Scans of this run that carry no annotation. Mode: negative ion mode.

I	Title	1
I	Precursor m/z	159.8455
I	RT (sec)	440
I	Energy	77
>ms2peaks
	159.845  1.00
	141.940  0.04
	116.929  0.05
	110.107  0.05
	61.989  0.10
	58.030  0.09
END

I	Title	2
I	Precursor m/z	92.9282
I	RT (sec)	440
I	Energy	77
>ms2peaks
	92.928  1.00
	78.686  0.04
	77.428  0.04
END

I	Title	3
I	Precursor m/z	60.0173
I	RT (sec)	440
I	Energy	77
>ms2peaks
	60.017  1.00
END

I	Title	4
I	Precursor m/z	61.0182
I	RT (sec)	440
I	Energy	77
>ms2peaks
	61.018  1.00
	48.065  0.01
	41.924  0.01
END

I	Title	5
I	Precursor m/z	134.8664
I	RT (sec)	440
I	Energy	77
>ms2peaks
	134.866  1.00
	99.926  0.05
END

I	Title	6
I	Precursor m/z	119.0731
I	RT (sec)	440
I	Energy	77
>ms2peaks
	119.073  1.00
	103.033  0.01
	101.007  0.01
	76.970  0.03
	72.064  0.02
END

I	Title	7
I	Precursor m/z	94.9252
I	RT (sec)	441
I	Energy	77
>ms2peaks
	94.925  1.00
	85.185  0.06
	76.970  0.18
	62.155  0.05
	60.650  0.06
	42.904  0.05
END

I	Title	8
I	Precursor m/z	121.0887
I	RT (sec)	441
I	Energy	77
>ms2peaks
	121.089  1.00
	80.329  0.02
	43.822  0.02
	40.268  0.02
END

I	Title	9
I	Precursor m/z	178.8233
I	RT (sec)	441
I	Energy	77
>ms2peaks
	178.825  1.00
	162.793  0.24
	108.557  0.23
	85.304  0.21
	73.701  0.24
	57.283  0.21
	52.127  0.18
	51.141  0.20
	49.708  0.23
	43.252  0.22
	43.088  0.22
	41.294  0.19
END

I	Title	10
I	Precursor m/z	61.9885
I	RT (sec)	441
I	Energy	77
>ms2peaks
	61.988  1.00
	45.994  0.07
END

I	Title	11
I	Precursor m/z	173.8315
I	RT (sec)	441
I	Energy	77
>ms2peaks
	173.832  1.00
	155.947  0.06
	136.863  0.10
	74.045  0.03
END

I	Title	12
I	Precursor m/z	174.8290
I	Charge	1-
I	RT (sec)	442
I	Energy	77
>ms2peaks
	174.829  1.00
	174.789  0.01
END

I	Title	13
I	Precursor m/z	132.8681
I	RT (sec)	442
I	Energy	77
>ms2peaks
	132.901  0.02
	132.888  0.01
	132.868  1.00
	132.847  0.01
	132.842  0.01
END

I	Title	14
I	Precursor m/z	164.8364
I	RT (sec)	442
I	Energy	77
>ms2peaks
	164.838  1.00
	45.923  0.01
END

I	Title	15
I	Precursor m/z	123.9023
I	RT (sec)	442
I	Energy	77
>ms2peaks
	123.902  1.00
	69.917  0.02
	44.623  0.02
	41.015  0.02
END

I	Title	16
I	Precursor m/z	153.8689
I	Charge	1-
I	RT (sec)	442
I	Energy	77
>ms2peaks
	153.869  0.84
	95.395  0.06
	85.045  0.05
	66.858  0.05
	48.000  1.00
	45.529  0.06
END

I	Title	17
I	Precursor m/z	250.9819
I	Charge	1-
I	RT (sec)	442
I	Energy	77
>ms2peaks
	175.686  0.93
	165.609  0.82
	109.472  0.83
	70.119  0.88
	63.659  0.88
	60.880  1.00
END

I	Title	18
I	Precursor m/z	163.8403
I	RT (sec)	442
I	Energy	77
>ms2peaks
	163.840  1.00
	159.508  0.06
	147.046  0.07
	144.262  0.07
END

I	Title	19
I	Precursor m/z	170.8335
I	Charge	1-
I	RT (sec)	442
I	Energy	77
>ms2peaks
	170.834  1.00
	65.040  0.01
END

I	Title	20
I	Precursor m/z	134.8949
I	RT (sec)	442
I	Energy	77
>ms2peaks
	134.895  1.00
	99.926  0.13
END

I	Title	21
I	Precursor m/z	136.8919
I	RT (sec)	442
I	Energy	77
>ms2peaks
	136.892  1.00
	99.926  0.14
END

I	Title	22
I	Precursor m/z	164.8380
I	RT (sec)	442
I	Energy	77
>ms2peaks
	164.838  1.00
	152.988  0.01
	147.196  0.01
	127.409  0.01
	62.758  0.01
	53.959  0.01
END

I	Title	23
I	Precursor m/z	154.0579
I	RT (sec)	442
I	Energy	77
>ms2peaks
	148.678  0.04
	148.662  0.05
	78.518  0.04
	48.000  1.00
	46.437  0.05
END

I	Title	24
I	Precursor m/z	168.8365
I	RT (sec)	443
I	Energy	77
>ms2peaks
	168.837  1.00
END

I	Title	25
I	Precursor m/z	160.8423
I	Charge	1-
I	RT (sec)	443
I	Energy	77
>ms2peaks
	160.843  1.00
	116.929  0.01
END

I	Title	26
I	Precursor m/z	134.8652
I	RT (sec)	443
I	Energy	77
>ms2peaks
	134.866  1.00
	99.926  0.05
END

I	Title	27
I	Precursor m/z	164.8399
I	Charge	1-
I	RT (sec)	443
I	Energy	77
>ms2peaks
	164.838  1.00
	75.014  0.01
	49.981  0.01
END

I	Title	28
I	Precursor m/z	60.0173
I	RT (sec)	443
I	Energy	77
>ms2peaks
	60.017  1.00
END

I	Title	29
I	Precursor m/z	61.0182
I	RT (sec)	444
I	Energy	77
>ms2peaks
	61.018  1.00
END

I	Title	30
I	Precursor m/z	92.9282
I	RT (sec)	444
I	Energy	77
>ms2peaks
	92.928  1.00
	85.612  0.05
	59.784  0.04
END

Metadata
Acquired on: Thermo Orbitrap Exploris 240
Run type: pooled QC
Sample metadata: material: Bacterial cells
Dataset: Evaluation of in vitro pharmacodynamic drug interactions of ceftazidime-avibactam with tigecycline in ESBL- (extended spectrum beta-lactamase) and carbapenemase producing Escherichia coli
